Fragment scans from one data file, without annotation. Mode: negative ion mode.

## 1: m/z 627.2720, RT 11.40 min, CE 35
- trace (≤ 5 %): 284.1261, 325.1258
- minor (5–25 %): 303.1417, 306.1100
- major (25–60 %): 324.1220
- dominant (> 60 %): 302.1380

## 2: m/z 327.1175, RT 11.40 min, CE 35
- minor (5–25 %): 260.1331
- dominant (> 60 %): 259.1296

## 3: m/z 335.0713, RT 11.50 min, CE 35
- trace (≤ 5 %): 115.0153, 179.0527, 232.0537, 234.0332, 276.0476, 305.0578, 317.0588
- minor (5–25 %): 113.0359, 133.0276, 138.0416, 159.0222, 175.0422, 201.0215, 201.0368, 220.0528, 261.0638
- major (25–60 %): 231.0502, 273.0648, 275.0443
- dominant (> 60 %): 137.0381, 219.0490, 233.0297

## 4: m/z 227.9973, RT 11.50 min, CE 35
- minor (5–25 %): 149.0397
- dominant (> 60 %): 147.9567

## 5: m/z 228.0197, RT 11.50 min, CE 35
- trace (≤ 5 %): 148.9719, 148.9808
- dominant (> 60 %): 147.9796

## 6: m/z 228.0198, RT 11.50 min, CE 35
- dominant (> 60 %): 148.0267

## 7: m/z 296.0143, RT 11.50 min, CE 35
- trace (≤ 5 %): 203.0224, 227.1513, 260.9768
- minor (5–25 %): 225.0064, 229.0238, 252.0199, 278.0016
- dominant (> 60 %): 228.0200

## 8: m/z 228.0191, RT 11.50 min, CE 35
- trace (≤ 5 %): 80.9728, 146.0386
- minor (5–25 %): 149.0579
- dominant (> 60 %): 148.0543

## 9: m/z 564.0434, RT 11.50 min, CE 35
- trace (≤ 5 %): 295.9845, 302.1139, 309.9999, 323.9792, 444.0217, 497.0553, 519.0353, 546.0311, 547.0306
- minor (5–25 %): 229.0002, 238.9683, 249.9787, 260.9504, 364.0102, 384.0002, 388.1373, 389.0132, 427.0137
- dominant (> 60 %): 227.9965, 388.0102, 426.0106

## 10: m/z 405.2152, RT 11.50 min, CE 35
- trace (≤ 5 %): 219.8665, 229.0832, 229.1302, 249.1005, 308.9927, 359.1083, 388.1055
- minor (5–25 %): 113.0351, 207.0861, 230.1701, 337.1239, 387.1061
- major (25–60 %): 175.0415, 193.0538
- dominant (> 60 %): 229.1664

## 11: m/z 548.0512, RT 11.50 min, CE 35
- trace (≤ 5 %): 224.8794, 269.9136, 313.9396, 429.0141, 473.0417, 491.0473, 504.0598, 511.0568
- minor (5–25 %): 357.9659, 401.9921, 447.0211, 481.1236, 510.0539, 512.0519
- major (25–60 %): 490.0444
- dominant (> 60 %): 446.0183

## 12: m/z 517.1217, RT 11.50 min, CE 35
- trace (≤ 5 %): 247.8384, 299.9391, 396.9219, 397.1130, 419.0597, 449.0284, 449.9861, 471.0964, 473.0879, 473.1366, 474.0965, 499.1685
- minor (5–25 %): 212.0019, 232.8741, 327.9343, 419.1538, 471.9868, 482.0966, 498.9546
- major (25–60 %): 396.7873
- dominant (> 60 %): 480.0936, 481.0958

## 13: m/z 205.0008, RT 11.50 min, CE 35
- trace (≤ 5 %): 126.0397
- dominant (> 60 %): 125.0361

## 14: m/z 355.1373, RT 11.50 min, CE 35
- trace (≤ 5 %): 95.0230, 219.0175, 241.0014, 276.1333, 308.9923, 311.0659, 338.0547
- minor (5–25 %): 180.0920, 275.1300, 312.0730
- major (25–60 %): 113.0353, 175.0416
- dominant (> 60 %): 179.0885

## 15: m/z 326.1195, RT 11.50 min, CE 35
- trace (≤ 5 %): 85.0381, 99.0182, 103.0135, 114.0386, 157.0293, 176.0450, 228.0190, 307.1182
- minor (5–25 %): 95.0229, 150.0704, 259.1547
- major (25–60 %): 175.0415
- dominant (> 60 %): 113.0351

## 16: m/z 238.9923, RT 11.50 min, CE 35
- minor (5–25 %): 87.0174, 97.0390, 115.0513, 123.0208, 124.0194, 129.0142, 130.0789, 131.0300, 147.0265, 152.0171, 181.0134, 195.9323, 196.1167, 210.9945, 221.1019, 234.0086
- major (25–60 %): 80.9732, 96.9696, 141.0331, 175.0240
- dominant (> 60 %): 157.0117, 159.0276

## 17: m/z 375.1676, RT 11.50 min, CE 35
- minor (5–25 %): 256.1176
- major (25–60 %): 241.0967
- dominant (> 60 %): 255.1136

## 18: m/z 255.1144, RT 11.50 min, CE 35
- trace (≤ 5 %): 169.0942, 184.1066, 241.0942
- minor (5–25 %): 213.1080, 219.8674, 229.0623
- major (25–60 %): 240.0892
- dominant (> 60 %): 212.1041

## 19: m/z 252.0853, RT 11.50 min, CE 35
- trace (≤ 5 %): 208.0950, 235.0776
- minor (5–25 %): 185.1008
- major (25–60 %): 234.0744
- dominant (> 60 %): 184.0975

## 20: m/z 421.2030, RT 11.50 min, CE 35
- trace (≤ 5 %): 143.0464, 217.1378, 272.0776
- minor (5–25 %): 278.1504, 375.1636
- dominant (> 60 %): 277.1461

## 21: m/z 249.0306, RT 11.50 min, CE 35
- trace (≤ 5 %): 154.0410, 175.0558, 178.1033
- minor (5–25 %): 79.9640, 80.9720, 146.0378, 149.0741, 163.0785, 169.0659, 177.0717, 190.0682, 191.0763, 235.0089
- major (25–60 %): 100.0126
- dominant (> 60 %): 206.1010, 234.0054

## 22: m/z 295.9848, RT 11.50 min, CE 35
- trace (≤ 5 %): 148.0399, 172.9909, 200.9859, 216.0274, 249.0079, 254.1226, 267.0185
- minor (5–25 %): 203.0016, 221.9839, 225.9868, 227.9969, 249.9790, 252.9979, 278.9771
- dominant (> 60 %): 224.9835, 251.9945, 277.9738

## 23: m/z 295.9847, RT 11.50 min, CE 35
- trace (≤ 5 %): 165.0162, 166.9236, 260.9508
- minor (5–25 %): 227.1285, 229.0003
- dominant (> 60 %): 227.9967

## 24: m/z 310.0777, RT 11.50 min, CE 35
- trace (≤ 5 %): 134.0714, 250.0936
- minor (5–25 %): 199.0433
- dominant (> 60 %): 198.0392

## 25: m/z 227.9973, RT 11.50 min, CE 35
- dominant (> 60 %): 148.0176

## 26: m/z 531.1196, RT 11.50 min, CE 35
- trace (≤ 5 %): 355.1192, 356.1148, 365.9675, 485.9485, 485.9930, 512.1442
- minor (5–25 %): 228.9998, 324.0961, 440.9978, 451.9965
- dominant (> 60 %): 227.9965

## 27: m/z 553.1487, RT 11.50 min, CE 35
- minor (5–25 %): 229.0181
- dominant (> 60 %): 228.0145

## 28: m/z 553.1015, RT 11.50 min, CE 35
- trace (≤ 5 %): 506.1225
- minor (5–25 %): 229.0000
- dominant (> 60 %): 227.9966

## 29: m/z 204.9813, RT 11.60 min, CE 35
- minor (5–25 %): 126.0189
- dominant (> 60 %): 125.0001

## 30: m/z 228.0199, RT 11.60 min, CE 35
- minor (5–25 %): 148.9514
- dominant (> 60 %): 147.9667

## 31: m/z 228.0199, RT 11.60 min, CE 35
- minor (5–25 %): 149.0057
- dominant (> 60 %): 147.9746

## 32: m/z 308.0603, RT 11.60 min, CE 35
- trace (≤ 5 %): 263.8913, 264.0663, 280.1008, 293.0730
- minor (5–25 %): 251.0995, 272.0799
- dominant (> 60 %): 250.0958

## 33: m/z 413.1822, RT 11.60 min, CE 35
- minor (5–25 %): 157.0138, 175.0245, 193.0351, 194.0280, 237.0760, 260.9393, 274.9497, 280.9382, 306.9451, 316.9146, 332.9703, 345.9849, 349.9764, 353.1601, 378.0520, 385.9171, 395.9025, 396.1737
- major (25–60 %): 270.8284, 345.1550, 367.0339
- dominant (> 60 %): 395.1704

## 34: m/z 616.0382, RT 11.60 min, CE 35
- trace (≤ 5 %): 495.8658, 518.7329, 572.1923
- minor (5–25 %): 549.0531
- dominant (> 60 %): 548.0499

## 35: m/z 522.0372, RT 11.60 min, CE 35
- trace (≤ 5 %): 183.8783, 199.8734, 226.8968, 325.9033, 330.9441, 401.1813, 402.8045, 448.0339, 465.0338
- minor (5–25 %): 198.8654, 243.8995, 270.9230, 331.9519, 358.9754, 374.9704, 404.0045, 418.9965, 447.0278
- major (25–60 %): 314.9492, 420.0041, 464.0305
- dominant (> 60 %): 403.0016

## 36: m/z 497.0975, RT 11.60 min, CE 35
- trace (≤ 5 %): 158.9385, 320.9959, 421.0802
- minor (5–25 %): 377.1449, 389.0905, 392.1082, 399.1269, 405.0854, 408.1024, 423.0958, 428.8772, 436.0977, 440.0933, 451.0556, 454.1094, 480.0874
- major (25–60 %): 407.1011, 435.0960, 439.0909
- dominant (> 60 %): 391.1062, 453.1061, 479.0857

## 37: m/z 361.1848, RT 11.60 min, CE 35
- trace (≤ 5 %): 114.0385, 117.0303, 131.0473, 315.9997, 318.0374, 333.9847
- minor (5–25 %): 129.0317, 167.1231, 185.1359, 193.0539, 250.0960, 302.1609, 306.0578, 325.1592, 344.1754
- major (25–60 %): 157.0293, 175.0416, 272.0801, 285.1615
- dominant (> 60 %): 113.0353, 301.1579, 343.1718

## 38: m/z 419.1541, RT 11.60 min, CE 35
- trace (≤ 5 %): 243.1237, 351.0698, 373.0733
- minor (5–25 %): 189.0766, 211.0585, 229.0691, 233.1028, 255.0848, 273.0955, 277.1291, 284.9306, 295.1396, 299.1108, 312.9015, 317.1216, 321.1552, 322.9044, 343.1373, 351.9418, 383.0200
- major (25–60 %): 185.0428
- dominant (> 60 %): 141.0166

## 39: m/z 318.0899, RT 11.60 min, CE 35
- trace (≤ 5 %): 232.0273, 274.0651, 274.1377
- minor (5–25 %): 251.0994, 273.0834
- dominant (> 60 %): 250.0957, 272.0797

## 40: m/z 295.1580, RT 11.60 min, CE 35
- trace (≤ 5 %): 94.0387
- minor (5–25 %): 124.0521, 225.0054, 252.0189, 254.1473, 278.0006
- dominant (> 60 %): 253.1430

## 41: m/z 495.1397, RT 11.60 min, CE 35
- minor (5–25 %): 212.0019, 260.0230, 260.8731, 261.0071, 319.0818, 363.8196, 389.1120, 415.0844, 426.7974, 427.7985, 427.8578, 450.8863, 451.1106, 452.1088, 458.9734, 459.9858, 476.7472
- major (25–60 %): 300.8653, 397.1710, 449.0041
- dominant (> 60 %): 374.8054, 396.7873

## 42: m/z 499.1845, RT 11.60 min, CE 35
- trace (≤ 5 %): 364.1224, 380.1510, 398.1633
- minor (5–25 %): 319.1253, 363.1191, 425.1483, 455.1898
- dominant (> 60 %): 424.1447

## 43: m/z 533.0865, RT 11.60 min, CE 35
- trace (≤ 5 %): 357.0612, 390.7702, 487.0673
- minor (5–25 %): 294.9737, 357.9603, 391.7672, 401.9918, 402.0379, 412.7600, 413.1454, 414.1845, 429.0617, 431.0595, 432.0390, 464.7752, 465.1459, 476.0649, 489.0640, 496.0739
- major (25–60 %): 446.0185
- dominant (> 60 %): 413.1812, 490.0444

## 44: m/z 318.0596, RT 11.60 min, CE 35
- trace (≤ 5 %): 249.9789, 274.1113, 274.8805, 300.0987
- minor (5–25 %): 251.0752, 273.0571
- dominant (> 60 %): 250.0717, 272.0536

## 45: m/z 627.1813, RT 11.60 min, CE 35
- trace (≤ 5 %): 450.0258, 452.0232
- minor (5–25 %): 175.0442, 314.0924, 451.0290, 489.1364
- dominant (> 60 %): 313.0887

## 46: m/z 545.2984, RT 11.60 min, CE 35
- trace (≤ 5 %): 369.2499, 427.2604, 469.2745, 486.2745
- minor (5–25 %): 485.2710, 528.2887
- dominant (> 60 %): 527.2850

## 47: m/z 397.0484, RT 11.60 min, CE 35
- trace (≤ 5 %): 235.0166, 257.9736, 258.9747, 263.0141, 290.0355, 293.0274, 309.0238, 333.0261, 337.0213, 349.0225, 378.0835
- minor (5–25 %): 220.9995, 247.0177, 248.9972, 291.0116, 307.0443, 352.0418
- major (25–60 %): 289.0321
- dominant (> 60 %): 351.0380

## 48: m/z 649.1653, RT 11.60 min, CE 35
- trace (≤ 5 %): 473.0132, 511.1202
- minor (5–25 %): 336.0763, 473.1167
- dominant (> 60 %): 335.0727

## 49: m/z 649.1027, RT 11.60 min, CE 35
- trace (≤ 5 %): 472.9664, 511.0696, 623.1933
- minor (5–25 %): 336.0412, 473.0697
- dominant (> 60 %): 335.0377

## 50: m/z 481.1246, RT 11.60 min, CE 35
- minor (5–25 %): 294.9737, 305.0316, 305.0666, 305.1026, 319.9468, 360.7971, 360.8381, 361.1502, 383.0958, 401.7631, 405.1079, 413.1448, 413.9112, 413.9737, 414.1845, 423.1187, 437.1337
- major (25–60 %): 379.0917, 435.0216, 435.1186
- dominant (> 60 %): 413.1814, 436.8487

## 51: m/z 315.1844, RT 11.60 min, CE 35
- trace (≤ 5 %): 145.0736, 169.1011, 187.1134, 236.1132, 272.1293
- minor (5–25 %): 125.1070, 128.0454, 298.1751
- dominant (> 60 %): 297.1716

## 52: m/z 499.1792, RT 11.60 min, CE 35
- trace (≤ 5 %): 364.1171, 380.1458, 398.1579
- minor (5–25 %): 319.1199, 363.1137, 425.1430, 455.1845
- dominant (> 60 %): 424.1394

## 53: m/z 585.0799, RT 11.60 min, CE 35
- trace (≤ 5 %): 213.0048, 232.8739, 307.9840, 407.9370, 487.1086, 487.7361, 505.8186
- minor (5–25 %): 233.9838, 348.0155, 350.0875, 368.0051, 409.0468, 411.0190, 464.2143, 465.1035, 466.0945
- major (25–60 %): 212.0018
- dominant (> 60 %): 410.0156

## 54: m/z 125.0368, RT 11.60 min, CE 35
- trace (≤ 5 %): 69.0051, 96.0546, 98.0343
- minor (5–25 %): 69.0416, 97.0391
- dominant (> 60 %): 81.0427, 83.0221

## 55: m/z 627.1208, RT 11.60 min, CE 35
- trace (≤ 5 %): 295.1291, 295.9840, 451.9797, 470.1504, 548.1556
- minor (5–25 %): 175.0239, 314.0592, 449.9806, 450.9832, 489.0884
- dominant (> 60 %): 313.0558

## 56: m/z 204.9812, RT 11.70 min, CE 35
- dominant (> 60 %): 124.9740

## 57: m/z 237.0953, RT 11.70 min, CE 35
- trace (≤ 5 %): 155.0840, 194.0200
- minor (5–25 %): 178.0722, 193.1013, 220.0865
- dominant (> 60 %): 177.0682, 219.0828

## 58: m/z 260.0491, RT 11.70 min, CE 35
- trace (≤ 5 %): 180.9797, 181.0143
- dominant (> 60 %): 180.0743

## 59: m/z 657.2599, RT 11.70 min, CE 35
- minor (5–25 %): 590.2740
- dominant (> 60 %): 589.2707

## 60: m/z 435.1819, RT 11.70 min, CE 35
- trace (≤ 5 %): 131.0488, 272.9731, 296.0125, 367.0101
- minor (5–25 %): 175.0429, 194.0573
- major (25–60 %): 193.0502
- dominant (> 60 %): 193.0550
